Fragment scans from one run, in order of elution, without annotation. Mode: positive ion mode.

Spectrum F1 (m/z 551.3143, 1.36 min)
m/z (Th) | RA
551.3147 | 100
534.2604 | 21
526.3074 | 14
104.1066 | 11
479.1901 | 7
544.3696 | 4
491.1333 | 3
184.0711 | 3
343.1871 | 3
59.0507 | 2
455.1830 | 2

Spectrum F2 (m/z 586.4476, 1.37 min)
m/z (Th) | RA
586.4473 | 100
415.2479 | 18
569.4135 | 12
133.0851 | 7
177.1120 | 7
59.0624 | 4
113.0962 | 4
569.4443 | 4
89.0590 | 3
569.3867 | 2
300.1377 | 2
577.9252 | 2
243.2306 | 2
415.2814 | 1
569.3708 | 1

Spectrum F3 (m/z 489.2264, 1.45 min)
m/z (Th) | RA
489.2266 | 100
59.0635 | 29
472.2869 | 5
250.1144 | 4
133.0655 | 4
249.1131 | 4
416.2169 | 3
472.2688 | 3
119.0817 | 2
105.0725 | 2
295.0031 | 2
416.2039 | 2
487.6684 | 2
392.3437 | 2
134.0658 | 1
119.0515 | 1
133.0606 | 1
217.0157 | 1

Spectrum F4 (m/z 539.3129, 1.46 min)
m/z (Th) | RA
539.3116 | 100
521.4158 | 22
479.1490 | 9
479.1695 | 9
502.3214 | 9
104.1079 | 8
509.7701 | 7
319.1942 | 6
504.4088 | 6
468.3853 | 5
337.2791 | 4
391.3500 | 4
455.1924 | 3
457.3392 | 3
509.7857 | 3
184.0738 | 3
391.1443 | 3
162.9465 | 3

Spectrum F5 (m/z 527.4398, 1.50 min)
m/z (Th) | RA
527.4399 | 100
59.0632 | 29
468.2786 | 11
240.1059 | 9
219.1742 | 8
113.0972 | 8
104.1100 | 7
386.2790 | 6
467.1950 | 6
328.2040 | 5
509.2779 | 5
502.3313 | 5
181.0302 | 3
333.1749 | 3
178.1137 | 3
478.2631 | 3
455.1862 | 2
337.2757 | 2

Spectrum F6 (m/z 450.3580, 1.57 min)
m/z (Th) | RA
450.3585 | 100
433.2063 | 20
433.1593 | 12
415.3163 | 10
433.1859 | 9
85.0299 | 5
155.0707 | 5
433.1270 | 3
355.0763 | 3
321.0342 | 3
107.0860 | 1
270.1709 | 1
57.0707 | 1
146.1048 | 1
135.1134 | 1

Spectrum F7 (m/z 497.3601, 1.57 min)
m/z (Th) | RA
184.0737 | 100
185.0768 | 27
479.3318 | 15
104.1081 | 5
125.0003 | 5
86.0980 | 3
314.2779 | 3

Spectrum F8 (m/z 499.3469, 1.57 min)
m/z (Th) | RA
499.3487 | 100
184.0743 | 17
185.0763 | 15
186.0775 | 15
481.3326 | 6
187.0807 | 2
104.1127 | 2
373.9683 | 2
59.0639 | 1
482.2569 | 1
315.2833 | 1
87.0990 | 1
105.1133 | 1

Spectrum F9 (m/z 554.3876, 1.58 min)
m/z (Th) | RA
496.3397 | 100
184.0733 | 34
554.3898 | 10
478.3294 | 7
104.1075 | 4
313.2772 | 2

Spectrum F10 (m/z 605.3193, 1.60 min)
m/z (Th) | RA
605.3202 | 100
547.3611 | 82
546.3588 | 14
184.0731 | 10
217.0168 | 8
411.0508 | 6
529.3486 | 6
59.0642 | 5
185.0751 | 4
317.1757 | 4
425.1456 | 2
104.1087 | 2
545.1603 | 2

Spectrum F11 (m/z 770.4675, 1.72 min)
m/z (Th) | RA
770.4700 | 100
710.2581 | 20
710.2413 | 19
518.3173 | 17
534.2934 | 17
549.2433 | 16
496.3381 | 9
104.1057 | 6
497.3482 | 5
496.3568 | 5
184.0747 | 4
496.3741 | 2
607.1634 | 2
607.2642 | 2
459.2383 | 1

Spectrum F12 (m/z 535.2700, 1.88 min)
m/z (Th) | RA
341.2677 | 100
518.2609 | 73
195.0347 | 36
476.2137 | 32
59.0627 | 30
119.0856 | 21
104.1055 | 19
475.2004 | 17
518.2776 | 13
196.0388 | 11
184.0668 | 10
133.0583 | 9
232.9880 | 9
264.1308 | 6
341.1819 | 5
476.2464 | 4
319.1885 | 3

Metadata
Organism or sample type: Homo sapiens
Study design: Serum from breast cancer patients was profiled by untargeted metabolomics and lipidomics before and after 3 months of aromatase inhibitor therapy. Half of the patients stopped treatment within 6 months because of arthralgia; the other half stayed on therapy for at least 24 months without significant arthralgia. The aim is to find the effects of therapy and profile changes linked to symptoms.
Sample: clinical group: stopped therapy within 6 months due to arthralgia; method: positive mode; treatment: before aromatase inhibitor therapy; time: baseline; material: serum
Data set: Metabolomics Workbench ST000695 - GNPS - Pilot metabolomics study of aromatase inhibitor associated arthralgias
